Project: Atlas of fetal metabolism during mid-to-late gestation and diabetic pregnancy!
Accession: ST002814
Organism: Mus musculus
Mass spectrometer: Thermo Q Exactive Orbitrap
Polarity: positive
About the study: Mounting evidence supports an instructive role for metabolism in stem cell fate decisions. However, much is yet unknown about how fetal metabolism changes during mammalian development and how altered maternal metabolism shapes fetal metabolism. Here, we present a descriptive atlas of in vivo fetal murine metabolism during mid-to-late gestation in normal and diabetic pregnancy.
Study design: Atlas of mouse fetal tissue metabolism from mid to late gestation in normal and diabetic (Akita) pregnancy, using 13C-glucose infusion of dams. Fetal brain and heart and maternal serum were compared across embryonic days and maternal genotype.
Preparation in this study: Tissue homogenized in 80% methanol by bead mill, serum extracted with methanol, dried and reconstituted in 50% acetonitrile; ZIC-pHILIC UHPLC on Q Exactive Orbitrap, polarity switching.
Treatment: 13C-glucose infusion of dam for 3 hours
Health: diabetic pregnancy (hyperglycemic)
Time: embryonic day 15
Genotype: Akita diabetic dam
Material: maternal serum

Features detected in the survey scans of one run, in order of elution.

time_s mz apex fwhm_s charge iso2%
998 633.347 7.6e4 13 - -
998 720.772 7.6e4 19 - -
998 592.800 7.6e4 19 - -
998 928.754 7.4e4 19 - -
998 623.827 7.0e4 10 - -
998 843.301 6.8e4 13 - -
998 844.773 6.8e4 16 - -
998 804.755 6.6e4 16 - -
998 622.356 6.2e4 16 2 -
998 665.817 6.1e4 16 - -
998 209.972 6.0e4 23 - -
998 759.319 6.0e4 10 2 -
998 706.337 5.9e4 20 2 -
998 539.845 5.8e4 16 - -
998 748.328 5.3e4 13 - -
998 466.855 5.2e4 13 - -
998 455.863 5.1e4 13 - -
998 549.365 4.8e4 13 - -
998 127.969 4.4e4 26 - -
998 72.758 4.3e4 19 - -
998 273.951 4.2e4 16 - -
998 581.836 4.2e4 10 - -
998 686.328 4.1e4 20 - -
998 866.757 3.8e4 19 - -
998 644.338 3.6e4 16 - -
998 86.536 3.5e4 16 - -
998 833.782 3.4e4 20 - -
998 707.809 3.3e4 20 - -
998 98.309 3.0e4 13 - -
998 826.736 2.7e4 23 - -
998 634.819 2.3e4 20 - -
1001 128.958 3.7e5 23 - -
1001 128.957 3.2e5 29 - -
1001 168.922 3.2e5 13 - -
1001 105.042 2.8e5 26 - -
1001 169.003 2.7e5 19 - -
1001 128.967 2.6e5 16 - -
1001 147.998 2.5e5 26 - -
1001 78.956 2.3e5 10 - -
1001 128.960 1.7e5 26 - -
1001 128.943 1.5e5 23 - -
1001 128.973 1.5e5 23 - -
1001 234.879 1.4e5 23 - -
1001 235.011 1.1e5 19 - -
1001 317.915 9.5e4 16 - -
1001 168.955 9.3e4 19 - -
1001 128.961 9.1e4 23 - -
1001 296.862 8.6e4 23 - -
1001 658.772 8.1e4 13 - -
1001 528.854 8.1e4 19 - -
1001 717.329 8.1e4 13 - -
1001 234.907 8.1e4 19 - -
1001 190.953 8.0e4 23 - -
1001 274.861 7.5e4 23 - -
1001 274.894 7.3e4 19 - -
1001 297.051 6.7e4 23 - -
1001 296.976 6.6e4 23 - -
1001 168.930 6.4e4 19 - -
1001 318.838 5.7e4 16 - -
1001 497.854 4.7e4 19 - -
1001 234.901 4.6e4 19 - -
1001 591.356 4.4e4 19 - -
1001 380.819 3.9e4 16 - -
1001 854.291 3.5e4 20 - -
1001 145.980 3.5e4 23 - -
1001 106.960 3.4e4 23 - -
1001 420.865 3.4e4 13 - -
1001 212.901 3.3e4 13 - -
1001 275.055 3.3e4 13 - -
1001 251.944 3.2e4 16 - -
1001 252.922 3.0e4 19 - -
1001 228.950 2.7e4 60 - -
1004 168.971 2.6e5 26 - -
1004 682.823 1.3e5 16 - -
1004 724.814 1.3e5 13 - -
1004 640.832 1.3e5 13 - -
1004 629.841 1.2e5 13 - -
1004 234.958 1.2e5 23 - -
1004 598.841 1.1e5 13 - -
1004 671.832 1.0e5 13 - -
1004 587.850 9.2e4 13 - -
1004 713.823 8.8e4 13 - -
1004 168.976 6.9e4 16 - -
1004 84.963 4.4e4 13 - -
1004 106.984 3.1e4 23 - -
1004 234.967 3.1e4 19 - -
1007 732.801 4.0e5 13 - -
1007 128.914 3.8e5 16 - -
1007 710.819 3.6e5 13 - -
1007 462.818 3.1e5 13 - -
1007 816.783 2.7e5 13 - -
1007 586.819 2.6e5 16 - -
1007 670.801 2.5e5 13 - -
1007 794.801 1.7e5 16 - -
1007 524.819 1.6e5 13 - -
1007 900.765 1.6e5 16 - -
1007 692.782 1.4e5 13 - -
1007 754.783 1.3e5 16 - -
1007 128.934 1.2e5 16 - -
1007 608.801 1.2e5 13 - -
1007 128.975 9.3e4 19 - -
1007 838.765 8.9e4 13 - -
1007 568.783 8.8e4 13 - -
1007 546.802 8.6e4 16 - -
1007 714.764 8.1e4 16 - -
1007 984.747 7.8e4 16 - -
1007 502.811 7.7e4 13 - -
1007 168.916 5.8e4 26 - -
1007 250.932 4.5e4 36 - -
1011 440.837 3.6e5 16 - -
1011 664.793 2.8e5 16 - -
1011 748.775 2.2e5 13 - -
1011 726.793 1.9e5 16 - -
1011 224.912 1.9e5 16 - -
1011 144.880 1.8e5 13 - -
1011 478.792 1.6e5 16 - -
1011 602.793 1.6e5 13 - -
1011 832.756 1.4e5 13 - -
1011 686.774 1.4e5 13 - -
1011 810.775 8.3e4 13 - -
1011 562.775 5.9e4 10 - -
1011 102.055 2.7e4 656 - -
1014 474.847 3.9e5 17 - -
1014 496.829 3.9e5 13 - -
1014 434.829 3.0e5 16 - -
1014 642.811 2.6e5 13 - -
1014 518.811 2.4e5 16 - -
1014 412.821 2.2e5 16 - -
1014 456.811 2.0e5 13 - -
1014 680.767 1.9e5 10 - -
1014 308.855 1.6e5 17 - -
1014 352.844 1.5e5 13 - -
1014 230.907 1.2e5 16 - -
1014 414.844 1.2e5 17 - -
1014 472.785 1.1e5 13 - -
1014 292.907 9.0e4 19 - -
1014 160.845 7.0e4 26 - -
1014 582.809 6.2e4 13 - -
1014 200.864 3.7e4 16 - -
1017 490.821 3.3e5 16 - -
1017 596.785 3.0e5 17 - -
1017 512.803 2.9e5 13 - -
1017 80.954 2.7e5 23 - -
1017 144.947 2.7e5 13 - -
1017 612.759 2.7e5 16 - -
1017 144.973 2.7e5 17 - -
1017 284.875 2.7e5 17 - -
1017 388.802 2.5e5 13 - -
1017 450.803 2.1e5 13 - -
1017 658.785 2.0e5 13 - -
1017 674.759 1.7e5 13 - -
1017 246.881 1.6e5 16 - -
1017 576.801 1.6e5 13 - -
1017 696.741 1.5e5 13 - -
1017 324.829 1.5e5 16 - -
1017 430.818 1.5e5 16 - -
1017 308.881 1.5e5 16 - -
1017 534.785 1.3e5 13 - -
1017 144.933 1.3e5 20 - -
1017 428.796 1.2e5 13 - -
1017 488.759 7.6e4 13 - -
1017 444.769 7.2e4 13 - -
1017 124.943 6.8e4 23 - -
1017 492.819 6.7e4 13 - -
1017 392.862 6.4e4 13 - -
1017 240.885 5.3e4 16 - -
1017 78.964 5.1e4 16 - -
1017 78.975 5.0e4 13 - -
1017 112.980 3.5e4 16 - -
1017 272.032 2.7e4 33 - -
1020 338.805 3.3e5 17 - -
1020 506.795 3.0e5 17 - -
1020 628.733 2.2e5 17 - -
1020 528.777 2.1e5 13 - -
1020 592.775 1.5e5 13 - -
1020 712.715 1.5e5 13 - -
1020 404.776 1.5e5 13 - -
1020 144.907 1.4e5 23 - -
1020 222.901 1.3e5 20 - -
1020 368.818 1.3e5 16 - -
1020 466.777 1.2e5 13 - -
1020 690.732 1.2e5 17 - -
1020 384.792 1.2e5 17 - -
1020 164.897 1.1e5 17 - -
1020 340.803 9.9e4 13 - -
1020 550.759 9.7e4 13 - -
1020 630.731 8.4e4 13 - -
1020 508.793 7.9e4 13 - -
1020 408.837 7.5e4 17 - -
1020 774.715 7.5e4 13 - -
1020 300.849 6.3e4 17 - -
1020 530.775 6.2e4 13 - -
1020 566.732 5.2e4 13 - -
1020 504.732 4.6e4 13 - -
1020 730.687 4.6e4 13 - -
1020 468.774 3.8e4 13 - -
1020 78.938 3.8e4 16 - -
1024 606.751 4.0e5 17 - -
1024 422.813 3.7e5 16 - -
1024 160.955 2.0e5 20 - -
1024 79.990 2.0e5 26 - -
1024 544.751 1.6e5 16 - -
1024 160.880 1.5e5 13 - -
1024 644.706 1.5e5 16 - -
1024 608.749 1.4e5 16 1 -
1024 728.688 1.1e5 13 - -
1024 424.811 1.1e5 16 - -
1024 706.706 8.4e4 16 - -
1024 482.750 7.8e4 16 - -
1024 420.750 7.7e4 13 - -
1024 94.954 7.6e4 23 - -
1024 160.907 7.2e4 20 - -
1024 646.705 7.1e4 16 - -
1024 546.749 6.3e4 16 - -
1024 790.688 5.7e4 13 - -
1024 806.663 5.5e4 13 - -
1024 160.910 5.1e4 20 - -
1024 828.645 5.0e4 10 - -
1024 302.809 4.9e4 13 - -
1024 160.873 4.3e4 20 - -
1024 626.724 4.3e4 13 - -
1024 582.706 4.2e4 13 - -
1024 220.863 4.1e4 16 - -
1024 160.921 3.5e4 27 - -
1024 264.853 3.1e4 16 - -
1024 81.988 2.5e4 30 - -
1024 520.706 2.5e4 13 - -
1027 460.768 3.7e5 20 - -
1027 622.725 2.9e5 20 1 44
1027 522.769 2.8e5 20 - -
1027 398.768 2.4e5 20 - -
1027 354.779 1.8e5 20 - -
1027 462.766 1.3e5 20 - -
1027 176.901 1.3e5 20 - -
1027 660.680 1.2e5 20 - -
1027 560.725 1.1e5 17 - -
1027 524.767 1.0e5 17 - -
1027 744.662 8.9e4 13 - -
1027 400.766 7.8e4 20 - -
1027 722.680 7.4e4 17 - -
1027 94.940 6.8e4 20 - -
1027 662.679 6.1e4 20 - -
1027 356.777 6.0e4 17 - -
1027 562.722 4.8e4 17 - -
1027 498.724 4.4e4 17 - -
1027 176.810 4.1e4 30 - -
1027 746.661 4.1e4 13 - -
1027 176.842 3.9e4 17 - -
1027 822.636 3.5e4 20 - -
1027 364.808 3.4e4 13 - -
1027 844.617 3.3e4 20 - -
1027 176.885 3.3e4 20 - -
1027 782.616 2.9e4 13 - -
1027 436.724 2.9e4 13 - -
1027 342.826 2.8e4 17 - -
1027 178.899 2.5e4 17 - -
1027 808.659 2.2e4 17 - -
1027 94.917 2.2e4 17 - -
1027 421.172 2.2e4 27 - -
1027 598.680 2.2e4 20 - -
1027 664.679 2.0e4 13 - -
1030 438.787 3.4e5 20 1 37
1030 140.917 2.5e5 27 - -
1030 180.871 2.3e5 23 - -
1030 234.839 2.2e5 20 - -
1030 476.742 2.2e5 20 - -
1030 316.784 1.8e5 20 - -
1030 638.698 1.5e5 23 - -
1030 538.743 1.5e5 24 - -
1030 176.813 1.4e5 17 - -
1030 414.742 1.1e5 20 - -
1030 176.867 1.0e5 20 - -
1030 240.873 9.7e4 23 - -
1030 176.869 9.1e4 13 - -
1030 478.741 8.8e4 24 - -
1030 640.697 8.2e4 20 - -
1030 176.883 8.2e4 17 - -
1030 540.741 6.8e4 24 - -
1030 760.636 5.7e4 20 - -
1030 277.094 5.6e4 48 - -
1030 370.753 5.6e4 17 - -
1030 576.698 5.6e4 20 - -
1030 738.654 4.9e4 23 - -
1030 280.827 4.6e4 20 - -
1030 724.679 4.1e4 20 - -
1030 416.740 4.0e4 20 - -
1030 380.782 3.9e4 17 - -
1030 176.859 3.7e4 17 - -
1030 232.040 3.6e4 41 - -
1030 98.926 3.4e4 27 - -
1030 578.696 3.4e4 17 - -
1030 762.635 3.3e4 20 - -
1030 318.782 3.2e4 13 - -
1030 178.810 3.2e4 13 - -
1030 944.574 3.0e4 13 - -
1030 642.697 2.8e4 17 - -
1030 740.653 2.7e4 20 - -
1030 176.862 2.7e4 10 - -
1030 372.751 2.7e4 17 - -
1030 254.864 2.6e4 35 - -
1030 198.898 2.3e4 20 - -
1030 143.926 2.2e4 17 - -
1030 236.837 2.2e4 17 - -
1030 824.635 2.1e4 20 - -
1030 692.679 1.6e4 20 - -
1030 600.678 1.3e4 13 - -
1030 336.809 1.3e4 35 - -
1034 176.848 1.2e5 20 - -
1034 288.006 1.0e5 37 - -
1034 243.980 9.3e4 34 - -
1034 198.922 6.7e4 41 - -
1034 94.920 6.2e4 20 - -
1034 676.654 4.9e4 23 - -
1034 176.891 4.5e4 13 - -
1034 678.653 3.2e4 20 - -
1034 838.610 2.8e4 20 - -
1034 178.847 2.5e4 24 - -
1034 94.936 2.2e4 13 - -
1034 89.069 1.9e4 20 - -
1034 778.608 1.8e4 20 - -
1034 152.920 1.4e4 42 - -
1034 174.895 1.3e4 46 - -
1037 176.898 4.2e4 20 - -
1037 94.905 3.3e4 34 - -
1037 94.933 3.0e4 20 - -
1037 776.609 2.4e4 24 - -
1037 878.564 1.9e4 14 - -
1037 840.609 1.7e4 20 - -
1037 742.655 1.6e4 20 - -
1037 137.980 1.6e4 56 - -
1037 166.107 1.5e4 359 - -
1037 216.909 1.4e4 38 - -
1037 898.548 1.4e4 17 - -
1037 750.644 1.3e4 17 - -
1037 749.644 1.2e4 14 - -
1037 780.608 1.1e4 14 - -
1037 700.665 1.1e4 17 - -
1037 650.688 1.0e4 17 - -
1037 960.548 1.0e4 17 - -
1037 668.665 8.8e3 17 - -
1040 172.919 3.4e4 41 - -
1040 290.003 1.6e4 31 - -
1044 157.979 1.2e4 28 - -
1051 118.072 5.6e3 147 - -
1051 111.117 4.4e3 14 - -
1054 144.982 2.0e4 234 - -
1054 117.139 4.9e3 256 - -
1058 320.836 1.3e4 22 - -
1058 402.781 7.0e3 14 - -
1058 117.066 5.8e3 322 - -
1058 150.120 3.9e3 29 - -
1062 238.890 2.1e4 22 - -
1062 366.821 1.9e4 22 - -
1062 428.821 1.7e4 25 - -
1062 141.113 1.2e4 342 - -
1062 224.912 1.1e4 25 - -
1062 528.777 9.6e3 14 - -
1062 274.858 7.8e3 18 - -
1062 388.802 7.2e3 22 - -
1062 112.076 4.6e3 22 - -
1065 266.865 6.2e4 25 - -
1065 328.865 3.2e4 25 - -
1065 212.062 2.8e4 45 - -
1065 306.883 2.0e4 25 - -
1065 218.891 1.9e4 25 - -
1065 196.877 1.7e4 25 - -
1065 306.857 1.6e4 25 - -
1065 244.883 1.4e4 21 - -
1065 574.803 1.1e4 15 - -
1065 316.867 9.3e3 18 - -
1065 612.758 8.3e3 14 - -
1065 244.924 8.2e3 36 - -
1065 390.865 7.2e3 18 - -
1065 516.842 6.8e3 15 - -
1065 212.940 6.2e3 58 - -
1065 304.862 6.1e3 15 - -
1065 151.086 4.3e3 101 - -
1069 156.945 2.6e4 43 - -
1069 212.178 2.4e4 21 - -
1069 212.104 2.2e4 72 - -
1069 222.916 1.8e4 36 - -
1069 350.847 1.6e4 25 - -
1069 412.847 1.3e4 25 - -
1069 258.884 1.1e4 25 - -
1069 234.922 1.1e4 43 - -
1069 394.845 1.1e4 33 - -
1069 268.863 9.9e3 22 - -
1069 211.957 9.5e3 76 - -
1069 200.935 9.1e3 29 - -
1069 266.906 8.1e3 40 - -
1069 558.829 7.9e3 22 - -
1069 277.198 7.7e3 263 - -
1069 196.937 7.1e3 32 - -
1069 372.828 6.8e3 15 - -
1069 322.901 6.4e3 32 - -
1069 238.179 6.0e3 239 - -
1069 268.902 5.9e3 22 - -
1069 356.014 5.9e3 47 - -
1069 112.980 5.6e3 14 - -
1069 212.164 4.3e3 18 - -
